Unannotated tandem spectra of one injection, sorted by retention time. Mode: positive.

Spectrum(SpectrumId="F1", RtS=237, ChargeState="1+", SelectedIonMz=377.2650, ms2={377.270: 100, 331.261: 23, 333.246: 13, 89.061: 8, 184.891: 7, 90.978: 4, 336.123: 4, 81.071: 3, 109.102: 3, 332.266: 3})

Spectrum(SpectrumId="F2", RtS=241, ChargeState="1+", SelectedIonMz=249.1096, ms2={249.113: 100, 109.103: 33, 87.045: 32, 81.071: 30, 95.087: 30, 86.061: 28, 231.213: 12, 119.087: 12, 90.978: 11, 121.103: 11})

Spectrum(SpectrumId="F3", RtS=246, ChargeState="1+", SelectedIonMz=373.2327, ms2={327.227: 100, 90.977: 96, 373.236: 39, 328.231: 28, 333.283: 13, 333.245: 12, 95.087: 7, 309.283: 6, 109.102: 6, 311.261: 6})

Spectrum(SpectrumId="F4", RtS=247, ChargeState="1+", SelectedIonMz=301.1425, ms2={301.142: 100, 113.060: 44, 109.103: 13, 95.087: 13, 283.267: 11, 81.071: 11, 285.225: 5, 239.204: 5, 121.102: 4, 90.978: 4})

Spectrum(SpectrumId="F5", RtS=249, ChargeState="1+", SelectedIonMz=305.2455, ms2={90.977: 100, 287.237: 83, 95.087: 59, 269.226: 51, 109.103: 41, 201.167: 37, 123.118: 36, 121.103: 31, 81.071: 29, 107.087: 29})

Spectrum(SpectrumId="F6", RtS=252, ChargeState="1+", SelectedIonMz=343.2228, ms2={343.228: 100, 87.045: 15, 281.252: 10, 301.147: 10, 163.077: 8, 89.061: 8, 95.087: 8, 302.149: 8, 109.102: 5, 133.087: 4})

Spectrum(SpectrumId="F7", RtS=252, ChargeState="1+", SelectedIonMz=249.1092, ms2={249.113: 100, 87.046: 47, 95.087: 35, 86.061: 29, 81.071: 28, 135.118: 17, 90.978: 17, 231.212: 13, 123.118: 12, 124.088: 11})

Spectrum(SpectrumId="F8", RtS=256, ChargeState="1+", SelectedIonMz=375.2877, ms2={375.288: 100, 90.978: 9, 331.266: 7, 336.125: 3, 333.281: 3, 87.045: 3, 95.087: 3, 333.244: 2, 158.965: 2, 123.118: 2})

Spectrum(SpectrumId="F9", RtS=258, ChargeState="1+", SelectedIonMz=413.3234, ms2={413.324: 100, 87.045: 8, 90.978: 6, 188.095: 5, 345.171: 4, 95.087: 4, 301.144: 3, 373.236: 2, 109.102: 2, 184.891: 2})

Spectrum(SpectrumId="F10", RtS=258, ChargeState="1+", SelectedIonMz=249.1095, ms2={249.113: 100, 87.045: 32, 90.978: 27, 86.061: 24, 81.071: 23, 95.087: 19, 83.087: 9, 124.088: 8, 107.087: 8, 182.896: 8})

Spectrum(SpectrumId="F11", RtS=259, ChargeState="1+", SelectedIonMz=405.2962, ms2={405.295: 100, 359.293: 17, 361.270: 14, 389.187: 11, 155.072: 5, 81.071: 4, 360.299: 4, 95.087: 4, 87.046: 4, 184.892: 3})

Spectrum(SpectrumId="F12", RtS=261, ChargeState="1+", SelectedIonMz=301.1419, ms2={301.143: 100, 113.060: 73, 256.268: 13, 95.087: 12, 109.102: 12, 81.071: 8, 107.087: 7, 83.087: 7, 239.203: 7, 135.118: 6})

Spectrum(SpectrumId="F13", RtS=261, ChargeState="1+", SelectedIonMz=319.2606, ms2={184.889: 100, 113.060: 45, 252.880: 15, 114.065: 9, 95.087: 8, 275.202: 7, 109.103: 4, 81.071: 4, 184.982: 4, 90.978: 4})

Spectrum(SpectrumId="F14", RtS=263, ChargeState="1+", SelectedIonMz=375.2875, ms2={375.287: 100, 90.978: 16, 333.281: 14, 335.260: 10, 336.123: 6, 331.266: 5, 334.283: 5, 109.102: 4, 335.225: 3, 147.903: 3})

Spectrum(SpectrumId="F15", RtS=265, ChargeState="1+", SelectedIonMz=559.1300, ms2={559.130: 100, 90.978: 4, 87.045: 2, 226.954: 2, 89.061: 1, 184.892: 1, 91.930: 1, 158.966: 1, 133.088: 1, 167.108: 1})

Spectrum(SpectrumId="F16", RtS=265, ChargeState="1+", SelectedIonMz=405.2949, ms2={405.295: 100, 359.298: 12, 87.045: 9, 389.187: 9, 361.276: 4, 135.004: 4, 90.978: 3, 359.258: 3, 155.072: 3, 184.891: 3})

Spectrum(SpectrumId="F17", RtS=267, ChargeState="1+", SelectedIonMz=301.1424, ms2={113.060: 100, 95.087: 27, 239.204: 23, 256.268: 21, 81.071: 20, 90.978: 18, 109.102: 16, 184.891: 15, 283.267: 10, 88.077: 9})

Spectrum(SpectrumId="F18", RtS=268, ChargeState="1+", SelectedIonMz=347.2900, ms2={279.082: 100, 95.087: 79, 173.071: 70, 303.235: 64, 109.103: 61, 90.978: 58, 123.118: 46, 307.193: 45, 81.071: 30, 83.087: 25})

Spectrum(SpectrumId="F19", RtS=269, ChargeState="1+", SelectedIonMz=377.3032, ms2={184.889: 100, 242.851: 38, 95.087: 30, 331.266: 30, 87.045: 23, 109.102: 22, 333.244: 21, 151.098: 20, 89.061: 20, 81.071: 10})

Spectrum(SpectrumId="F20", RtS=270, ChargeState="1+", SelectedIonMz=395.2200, ms2={331.178: 100, 174.992: 92, 189.005: 87, 349.194: 82, 173.011: 65, 177.006: 53, 116.972: 46, 203.022: 43, 349.241: 42, 95.086: 37})

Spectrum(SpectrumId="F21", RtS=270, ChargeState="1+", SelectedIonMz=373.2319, ms2={327.227: 100, 90.977: 95, 373.232: 50, 333.282: 42, 328.230: 26, 109.103: 18, 309.285: 15, 81.071: 12, 95.086: 11, 333.243: 9})

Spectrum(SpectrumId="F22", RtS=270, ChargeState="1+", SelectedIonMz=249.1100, ms2={249.109: 100, 87.045: 33, 81.071: 26, 95.087: 23, 124.088: 18, 90.978: 18, 86.061: 12, 109.102: 9, 135.118: 8, 125.091: 8})

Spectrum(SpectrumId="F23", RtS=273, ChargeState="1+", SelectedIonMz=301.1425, ms2={113.060: 100, 256.267: 22, 239.203: 19, 95.087: 18, 109.102: 15, 90.978: 9, 285.223: 8, 114.064: 8, 121.103: 8, 81.071: 7})

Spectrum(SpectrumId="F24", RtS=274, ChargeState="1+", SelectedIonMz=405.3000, ms2={405.296: 100, 89.061: 12, 155.072: 12, 87.045: 11, 389.188: 10, 359.298: 10, 184.892: 9, 90.978: 5, 95.087: 4, 361.238: 4})

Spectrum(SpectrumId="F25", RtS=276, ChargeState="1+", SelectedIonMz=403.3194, ms2={403.319: 100, 87.045: 12, 359.299: 11, 90.978: 7, 202.109: 3, 129.019: 3, 357.284: 3, 95.086: 3, 109.102: 2, 123.118: 2})

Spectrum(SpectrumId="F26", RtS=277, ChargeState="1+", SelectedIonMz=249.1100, ms2={249.113: 100, 87.045: 57, 90.978: 48, 182.897: 48, 124.088: 41, 95.086: 29, 86.061: 26, 81.071: 21, 109.102: 20, 115.077: 12})

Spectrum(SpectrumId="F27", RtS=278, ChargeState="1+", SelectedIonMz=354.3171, ms2={308.899: 100, 95.016: 62, 93.037: 51, 131.090: 37, 331.302: 35, 87.045: 34, 117.075: 34, 95.086: 33, 309.906: 28, 109.103: 28})

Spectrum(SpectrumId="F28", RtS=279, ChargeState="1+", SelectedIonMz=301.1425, ms2={113.060: 100, 239.204: 22, 95.087: 17, 256.267: 17, 90.978: 9, 162.999: 9, 133.102: 9, 87.045: 9, 109.102: 9, 162.909: 7})

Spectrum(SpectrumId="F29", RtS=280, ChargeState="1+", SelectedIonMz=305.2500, ms2={305.251: 100, 90.977: 48, 287.237: 43, 201.167: 21, 269.231: 20, 95.087: 19, 81.071: 14, 109.102: 12, 107.087: 12, 288.244: 12})

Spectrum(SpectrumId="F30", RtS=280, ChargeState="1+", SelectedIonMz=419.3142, ms2={419.314: 100, 90.978: 38, 80.948: 28, 87.045: 26, 148.982: 21, 216.922: 18, 226.955: 17, 158.966: 16, 202.110: 12, 373.315: 11})

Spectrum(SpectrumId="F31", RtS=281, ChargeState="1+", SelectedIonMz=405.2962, ms2={405.295: 100, 87.045: 22, 155.072: 15, 389.187: 13, 184.890: 7, 359.297: 7, 90.978: 6, 361.236: 6, 95.087: 5, 361.276: 5})

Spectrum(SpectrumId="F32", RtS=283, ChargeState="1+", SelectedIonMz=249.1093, ms2={249.109: 100, 87.045: 53, 90.978: 41, 86.061: 39, 95.087: 34, 182.896: 23, 124.088: 16, 81.071: 13, 109.103: 13, 111.045: 12})

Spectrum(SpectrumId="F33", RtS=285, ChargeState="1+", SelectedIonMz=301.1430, ms2={113.060: 100, 162.999: 20, 256.267: 20, 109.103: 19, 90.978: 18, 239.203: 16, 162.908: 10, 95.087: 8, 121.102: 8, 235.058: 7})

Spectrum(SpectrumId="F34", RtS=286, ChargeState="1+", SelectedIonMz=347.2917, ms2={303.235: 100, 109.103: 80, 184.891: 72, 90.978: 44, 303.199: 36, 95.086: 36, 173.071: 30, 87.045: 29, 81.071: 25, 113.061: 24})

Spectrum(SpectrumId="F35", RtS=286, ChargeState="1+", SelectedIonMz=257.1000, ms2={257.099: 100, 80.949: 21, 120.987: 21, 174.102: 20, 87.045: 19, 90.978: 15, 148.984: 11, 172.099: 10, 223.173: 9, 123.118: 5})

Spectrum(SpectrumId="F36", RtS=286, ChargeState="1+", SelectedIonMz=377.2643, ms2={184.889: 100, 242.852: 34, 333.245: 15, 87.045: 14, 90.978: 9, 331.265: 9, 336.128: 9, 95.087: 8, 106.952: 7, 252.879: 5})

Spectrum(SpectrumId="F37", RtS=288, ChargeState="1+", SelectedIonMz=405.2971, ms2={405.296: 100, 389.180: 21, 87.046: 16, 184.892: 14, 155.072: 13, 359.294: 9, 135.004: 6, 90.978: 6, 95.087: 5, 109.102: 5})

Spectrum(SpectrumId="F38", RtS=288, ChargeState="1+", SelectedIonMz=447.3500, ms2={447.349: 100, 184.889: 64, 90.978: 25, 401.347: 22, 403.325: 21, 177.015: 9, 226.954: 7, 87.045: 7, 252.878: 7, 95.087: 6})

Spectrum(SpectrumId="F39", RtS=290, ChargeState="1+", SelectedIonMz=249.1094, ms2={90.977: 100, 87.045: 99, 249.113: 98, 182.897: 68, 86.061: 38, 125.091: 30, 124.088: 22, 95.087: 18, 109.102: 13, 80.949: 13})

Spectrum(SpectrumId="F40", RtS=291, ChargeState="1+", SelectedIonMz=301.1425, ms2={113.060: 100, 90.978: 27, 163.000: 18, 256.266: 12, 162.909: 9, 184.891: 8, 87.045: 8, 230.250: 7, 135.004: 7, 148.983: 7})

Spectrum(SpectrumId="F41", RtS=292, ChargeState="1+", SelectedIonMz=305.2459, ms2={90.977: 100, 287.237: 43, 269.227: 32, 201.164: 29, 80.949: 21, 81.071: 17, 109.102: 10, 265.144: 9, 95.087: 9, 133.102: 8})

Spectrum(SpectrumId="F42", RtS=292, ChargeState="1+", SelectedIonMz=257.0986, ms2={257.099: 100, 120.987: 25, 90.977: 21, 80.948: 21, 87.045: 14, 174.104: 13, 148.984: 9, 172.099: 9, 223.171: 5, 191.031: 4})

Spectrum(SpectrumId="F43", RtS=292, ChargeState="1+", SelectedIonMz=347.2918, ms2={184.892: 100, 90.978: 78, 303.235: 69, 95.087: 62, 87.045: 32, 109.102: 29, 81.071: 27, 173.070: 26, 113.061: 25, 107.086: 23})

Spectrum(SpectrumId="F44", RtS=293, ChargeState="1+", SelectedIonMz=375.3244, ms2={375.330: 100, 90.977: 25, 331.302: 11, 331.265: 9, 336.126: 7, 87.045: 6, 80.949: 5, 95.087: 4, 148.983: 4, 182.896: 3})

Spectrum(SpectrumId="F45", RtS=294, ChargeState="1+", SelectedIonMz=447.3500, ms2={447.347: 100, 184.889: 42, 90.978: 19, 401.346: 14, 252.879: 12, 242.850: 12, 403.323: 10, 177.015: 7, 226.955: 5, 258.137: 4})

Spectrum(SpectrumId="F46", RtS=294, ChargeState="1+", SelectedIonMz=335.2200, ms2={335.225: 100, 90.977: 32, 95.087: 17, 109.103: 16, 81.071: 14, 87.045: 13, 200.865: 12, 89.061: 7, 291.197: 7, 289.218: 7})

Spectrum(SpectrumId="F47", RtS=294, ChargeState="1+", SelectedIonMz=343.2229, ms2={343.223: 100, 87.045: 43, 80.948: 28, 90.978: 22, 281.252: 19, 163.078: 16, 89.061: 15, 301.145: 13, 82.946: 13, 299.202: 12})

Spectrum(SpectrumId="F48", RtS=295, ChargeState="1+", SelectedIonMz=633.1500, ms2={633.149: 100, 226.951: 44, 158.964: 23, 90.977: 20, 362.932: 7, 357.075: 4, 91.059: 2, 89.061: 2, 287.009: 2, 184.892: 2})

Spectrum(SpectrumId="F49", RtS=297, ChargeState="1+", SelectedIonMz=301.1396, ms2={113.060: 100, 162.998: 31, 162.907: 24, 90.977: 24, 256.267: 20, 239.204: 20, 235.058: 13, 285.224: 11, 265.216: 10, 109.102: 9})

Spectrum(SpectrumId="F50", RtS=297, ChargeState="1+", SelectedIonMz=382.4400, ms2={382.441: 100, 315.189: 11, 343.223: 10, 336.896: 8, 95.087: 7, 109.103: 6, 81.071: 6, 97.102: 5, 214.256: 4, 87.045: 4})

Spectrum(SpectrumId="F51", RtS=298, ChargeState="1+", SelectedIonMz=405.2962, ms2={405.297: 100, 389.181: 39, 155.070: 23, 151.098: 23, 87.045: 22, 89.061: 16, 184.891: 16, 135.004: 7, 361.276: 7, 85.102: 7})

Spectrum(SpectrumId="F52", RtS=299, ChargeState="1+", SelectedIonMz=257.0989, ms2={257.099: 100, 80.948: 12, 90.977: 12, 87.045: 9, 174.105: 7, 120.989: 7, 217.084: 7, 223.172: 6, 172.099: 6, 148.984: 5})

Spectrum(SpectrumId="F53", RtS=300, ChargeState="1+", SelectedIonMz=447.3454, ms2={447.344: 100, 184.889: 24, 401.346: 9, 403.325: 8, 252.880: 7, 90.978: 6, 402.351: 4, 87.045: 3, 95.086: 3, 242.850: 3})

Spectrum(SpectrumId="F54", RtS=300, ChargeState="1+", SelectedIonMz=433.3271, ms2={433.327: 100, 155.070: 22, 163.000: 11, 387.323: 11, 389.310: 9, 87.046: 8, 184.892: 8, 90.978: 7, 173.083: 6, 95.087: 3})

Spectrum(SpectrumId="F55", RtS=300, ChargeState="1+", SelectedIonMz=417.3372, ms2={417.336: 100, 87.045: 28, 202.107: 15, 83.087: 10, 184.891: 4, 90.978: 4, 80.949: 4, 373.314: 4, 377.305: 3, 82.946: 3})

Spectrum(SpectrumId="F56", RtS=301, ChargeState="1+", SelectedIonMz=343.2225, ms2={343.223: 100, 87.045: 25, 90.978: 19, 80.948: 17, 281.252: 13, 82.946: 9, 95.087: 9, 299.201: 8, 163.078: 7, 81.071: 7})

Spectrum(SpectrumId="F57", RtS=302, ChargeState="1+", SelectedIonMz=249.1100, ms2={249.113: 100, 87.045: 54, 182.897: 40, 90.978: 33, 124.088: 33, 86.061: 16, 109.102: 12, 139.075: 9, 137.134: 9, 171.115: 8})

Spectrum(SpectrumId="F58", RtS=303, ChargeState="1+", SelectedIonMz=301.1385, ms2={113.060: 100, 90.977: 22, 163.000: 22, 239.204: 17, 256.267: 16, 109.103: 13, 162.909: 13, 184.891: 11, 95.087: 7, 235.058: 7})

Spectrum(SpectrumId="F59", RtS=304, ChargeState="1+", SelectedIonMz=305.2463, ms2={305.251: 100, 90.977: 37, 287.236: 35, 269.230: 19, 201.166: 18, 109.103: 15, 288.244: 14, 95.087: 13, 147.117: 10, 261.186: 7})

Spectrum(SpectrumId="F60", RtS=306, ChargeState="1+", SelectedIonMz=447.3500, ms2={447.343: 100, 184.889: 39, 90.978: 15, 87.045: 12, 401.346: 12, 177.016: 10, 158.966: 8, 403.323: 5, 80.949: 4, 107.968: 4})

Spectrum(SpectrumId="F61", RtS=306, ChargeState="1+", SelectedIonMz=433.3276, ms2={433.328: 100, 393.297: 52, 155.070: 35, 163.000: 30, 90.978: 17, 394.308: 12, 387.330: 11, 389.309: 11, 173.083: 9, 184.891: 9})

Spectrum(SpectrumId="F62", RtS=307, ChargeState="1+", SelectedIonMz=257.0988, ms2={257.099: 100, 90.977: 30, 120.987: 29, 80.948: 28, 87.045: 16, 148.984: 13, 174.104: 13, 191.031: 10, 223.172: 9, 172.098: 8})

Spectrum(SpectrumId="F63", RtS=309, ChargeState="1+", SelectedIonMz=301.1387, ms2={113.060: 100, 162.997: 35, 90.977: 30, 239.204: 18, 87.045: 10, 285.225: 9, 135.004: 8, 256.266: 8, 184.891: 7, 148.984: 7})

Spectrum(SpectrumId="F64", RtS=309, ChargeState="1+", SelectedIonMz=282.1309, ms2={186.115: 100, 172.099: 82, 101.061: 67, 87.046: 52, 240.085: 26, 282.131: 23, 109.103: 22, 81.071: 21, 95.087: 20, 83.087: 19})

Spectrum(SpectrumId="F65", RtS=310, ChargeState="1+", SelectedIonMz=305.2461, ms2={287.237: 100, 90.977: 69, 269.230: 39, 201.167: 36, 109.102: 35, 80.949: 20, 95.087: 17, 133.102: 17, 87.045: 16, 173.133: 15})

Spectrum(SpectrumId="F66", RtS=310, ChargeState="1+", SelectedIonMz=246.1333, ms2={124.089: 100, 87.046: 72, 101.061: 37, 172.099: 35, 186.115: 25, 86.061: 6, 90.978: 5, 148.089: 4, 107.968: 4, 188.094: 3})

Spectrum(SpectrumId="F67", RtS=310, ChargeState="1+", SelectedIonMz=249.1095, ms2={249.113: 100, 182.897: 64, 90.978: 52, 87.045: 36, 124.089: 20, 182.882: 14, 125.091: 12, 86.061: 11, 80.949: 9, 85.066: 8})

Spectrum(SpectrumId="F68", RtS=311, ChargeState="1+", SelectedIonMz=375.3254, ms2={375.330: 100, 331.266: 10, 90.978: 7, 331.229: 4, 336.125: 4, 87.045: 4, 95.087: 3, 148.984: 3, 335.166: 3, 107.087: 3})

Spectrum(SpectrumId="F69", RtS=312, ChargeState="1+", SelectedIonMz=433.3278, ms2={433.327: 100, 162.997: 28, 155.072: 22, 90.978: 12, 184.891: 10, 393.305: 10, 87.045: 9, 389.309: 9, 173.083: 9, 230.988: 8})

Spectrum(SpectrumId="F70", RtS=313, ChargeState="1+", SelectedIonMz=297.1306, ms2={297.130: 100, 162.998: 62, 184.889: 52, 87.045: 11, 90.977: 9, 135.004: 9, 279.235: 7, 172.099: 6, 95.087: 5, 230.989: 5})

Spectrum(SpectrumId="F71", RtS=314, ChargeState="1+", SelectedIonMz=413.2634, ms2={87.045: 100, 90.978: 81, 188.094: 67, 345.170: 33, 301.146: 29, 95.086: 19, 184.891: 15, 346.172: 13, 109.102: 13, 373.239: 13})

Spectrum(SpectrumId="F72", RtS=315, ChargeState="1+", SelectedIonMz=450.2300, ms2={155.070: 100, 433.206: 94, 434.209: 27, 173.081: 20, 315.191: 19, 217.110: 14, 111.046: 12, 389.189: 12, 89.061: 6, 156.075: 5})

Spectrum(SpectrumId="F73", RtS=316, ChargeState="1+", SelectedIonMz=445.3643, ms2={445.367: 100, 184.892: 27, 90.978: 10, 401.346: 9, 242.852: 8, 87.045: 4, 252.881: 3, 431.341: 3, 242.929: 3, 91.059: 2})

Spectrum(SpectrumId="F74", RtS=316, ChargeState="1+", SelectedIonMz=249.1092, ms2={249.109: 100, 87.045: 55, 182.895: 28, 90.977: 28, 181.125: 14, 80.949: 13, 81.071: 12, 192.213: 10, 86.061: 10, 116.099: 10})

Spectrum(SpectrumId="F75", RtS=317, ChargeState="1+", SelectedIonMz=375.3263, ms2={375.330: 100, 331.266: 13, 95.087: 10, 148.984: 6, 336.125: 5, 90.978: 4, 174.078: 4, 81.071: 4, 335.222: 3, 87.045: 3})

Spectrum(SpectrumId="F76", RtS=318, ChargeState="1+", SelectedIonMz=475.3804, ms2={475.379: 100, 347.177: 46, 291.114: 26, 429.374: 21, 403.247: 17, 459.308: 14, 235.054: 12, 431.357: 11, 135.003: 9, 89.061: 8})

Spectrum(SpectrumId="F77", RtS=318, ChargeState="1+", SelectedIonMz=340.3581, ms2={340.357: 100, 301.141: 24, 284.295: 19, 87.045: 7, 273.148: 7, 301.080: 6, 81.071: 6, 205.047: 5, 97.102: 5, 307.268: 5})

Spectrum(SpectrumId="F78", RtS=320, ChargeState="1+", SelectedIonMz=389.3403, ms2={389.340: 100, 149.023: 72, 184.889: 36, 252.876: 16, 167.036: 7, 185.892: 6, 345.281: 5, 87.045: 5, 105.071: 5, 255.060: 3})

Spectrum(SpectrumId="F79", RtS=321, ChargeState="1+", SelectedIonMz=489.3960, ms2={489.395: 100, 90.978: 29, 148.984: 28, 158.964: 20, 226.955: 15, 445.373: 13, 284.818: 13, 443.395: 13, 284.959: 9, 216.972: 6})

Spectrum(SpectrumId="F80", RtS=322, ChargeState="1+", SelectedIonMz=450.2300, ms2={155.072: 100, 433.206: 83, 434.209: 26, 173.081: 19, 315.196: 19, 217.111: 18, 389.188: 15, 111.046: 11, 89.061: 10, 95.087: 9})

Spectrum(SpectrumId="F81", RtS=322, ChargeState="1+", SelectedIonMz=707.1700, ms2={707.168: 100, 91.058: 9, 359.069: 3, 287.009: 2, 358.070: 2, 301.062: 2, 90.978: 2, 357.074: 1, 89.061: 1, 87.045: 1})

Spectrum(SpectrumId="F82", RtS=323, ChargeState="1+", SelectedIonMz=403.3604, ms2={403.360: 100, 87.045: 11, 129.019: 10, 90.978: 10, 359.296: 10, 95.086: 9, 109.102: 8, 81.071: 5, 359.257: 5, 83.086: 4})

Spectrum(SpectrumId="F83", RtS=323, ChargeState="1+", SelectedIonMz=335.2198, ms2={90.977: 100, 95.087: 61, 89.061: 59, 81.071: 57, 158.966: 54, 289.219: 52, 151.098: 52, 87.045: 28, 226.953: 28, 83.087: 27})

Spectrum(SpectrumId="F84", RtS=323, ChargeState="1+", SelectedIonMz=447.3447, ms2={447.343: 100, 184.891: 25, 90.978: 20, 177.016: 16, 401.344: 14, 258.137: 7, 87.045: 6, 95.086: 6, 158.966: 6, 403.321: 6})

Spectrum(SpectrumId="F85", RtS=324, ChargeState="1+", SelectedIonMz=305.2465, ms2={287.236: 100, 90.978: 57, 95.087: 54, 269.231: 50, 201.166: 42, 135.118: 33, 109.102: 23, 80.949: 21, 287.207: 20, 261.186: 19})

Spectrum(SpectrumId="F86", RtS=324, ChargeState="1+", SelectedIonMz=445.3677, ms2={445.366: 100, 184.892: 22, 401.345: 11, 89.061: 8, 90.978: 5, 95.086: 4, 175.035: 4, 359.032: 4, 87.045: 4, 106.952: 4})

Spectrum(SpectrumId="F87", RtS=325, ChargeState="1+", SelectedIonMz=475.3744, ms2={475.379: 100, 347.177: 27, 429.375: 18, 403.241: 16, 291.119: 11, 235.054: 8, 89.061: 5, 87.045: 5, 348.184: 4, 459.307: 4})

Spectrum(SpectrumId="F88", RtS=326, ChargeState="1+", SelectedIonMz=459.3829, ms2={459.381: 100, 415.356: 9, 347.182: 6, 184.891: 6, 87.045: 3, 235.055: 3, 89.061: 3, 90.978: 3, 81.071: 2, 291.116: 2})

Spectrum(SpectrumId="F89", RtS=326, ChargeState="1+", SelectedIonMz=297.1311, ms2={297.130: 100, 162.998: 69, 184.889: 37, 135.003: 13, 90.978: 13, 87.045: 9, 230.989: 8, 95.087: 8, 173.103: 7, 81.071: 7})

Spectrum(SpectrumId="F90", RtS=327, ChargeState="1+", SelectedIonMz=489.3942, ms2={489.393: 100, 443.388: 19, 148.982: 17, 90.978: 12, 445.373: 11, 80.949: 8, 158.966: 8, 226.954: 7, 284.815: 4, 444.394: 4})

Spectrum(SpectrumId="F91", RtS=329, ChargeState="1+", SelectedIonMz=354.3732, ms2={354.373: 100, 284.294: 13, 285.298: 3, 315.196: 2, 87.045: 2, 88.077: 2, 321.285: 2, 90.978: 1, 109.103: 1, 95.087: 1})

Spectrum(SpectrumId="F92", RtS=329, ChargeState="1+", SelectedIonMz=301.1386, ms2={113.060: 100, 90.978: 15, 239.205: 13, 163.000: 12, 285.224: 9, 114.064: 6, 95.087: 6, 109.102: 5, 261.112: 5, 133.103: 4})

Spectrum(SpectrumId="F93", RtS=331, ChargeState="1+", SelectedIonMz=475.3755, ms2={475.377: 100, 347.178: 28, 429.373: 20, 291.119: 13, 403.246: 11, 235.054: 5, 430.379: 5, 87.045: 4, 83.087: 3, 133.087: 3})

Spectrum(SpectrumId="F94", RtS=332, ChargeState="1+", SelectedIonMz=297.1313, ms2={297.131: 100, 162.998: 85, 184.889: 28, 87.045: 14, 90.978: 13, 135.003: 11, 95.087: 8, 279.236: 8, 109.103: 8, 173.102: 7})

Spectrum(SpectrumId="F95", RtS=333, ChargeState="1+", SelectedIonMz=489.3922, ms2={489.392: 100, 443.388: 13, 148.982: 11, 90.978: 8, 158.966: 6, 284.817: 5, 445.371: 3, 226.954: 3, 216.971: 3, 284.960: 2})

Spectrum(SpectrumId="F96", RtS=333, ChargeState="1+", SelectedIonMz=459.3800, ms2={459.381: 100, 347.182: 11, 415.363: 11, 90.978: 10, 87.045: 4, 89.061: 4, 235.054: 3, 81.071: 3, 184.891: 3, 316.268: 3})

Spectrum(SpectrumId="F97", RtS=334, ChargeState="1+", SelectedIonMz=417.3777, ms2={417.376: 100, 87.045: 22, 149.025: 15, 202.109: 7, 85.102: 5, 83.087: 5, 80.949: 4, 373.273: 4, 373.311: 4, 373.352: 4})

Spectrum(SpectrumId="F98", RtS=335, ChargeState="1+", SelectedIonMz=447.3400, ms2={447.342: 100, 401.345: 25, 90.978: 22, 177.015: 21, 95.087: 12, 109.102: 10, 97.102: 10, 158.965: 9, 87.045: 8, 403.323: 8})

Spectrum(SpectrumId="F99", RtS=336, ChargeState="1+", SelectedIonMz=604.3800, ms2={177.127: 100, 263.164: 67, 207.101: 66, 87.045: 46, 264.171: 14, 121.066: 13, 178.133: 12, 90.978: 7, 219.140: 5, 208.107: 5})

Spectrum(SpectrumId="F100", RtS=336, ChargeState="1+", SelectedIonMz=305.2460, ms2={287.237: 100, 201.167: 50, 90.978: 45, 269.231: 42, 261.185: 22, 133.102: 21, 87.045: 20, 95.087: 20, 219.177: 19, 147.118: 18})

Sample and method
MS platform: Q-Exactive
Preparation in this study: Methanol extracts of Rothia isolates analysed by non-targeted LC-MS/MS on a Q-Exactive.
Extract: methanol
Run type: medium control
Dataset: Rothia Isolates
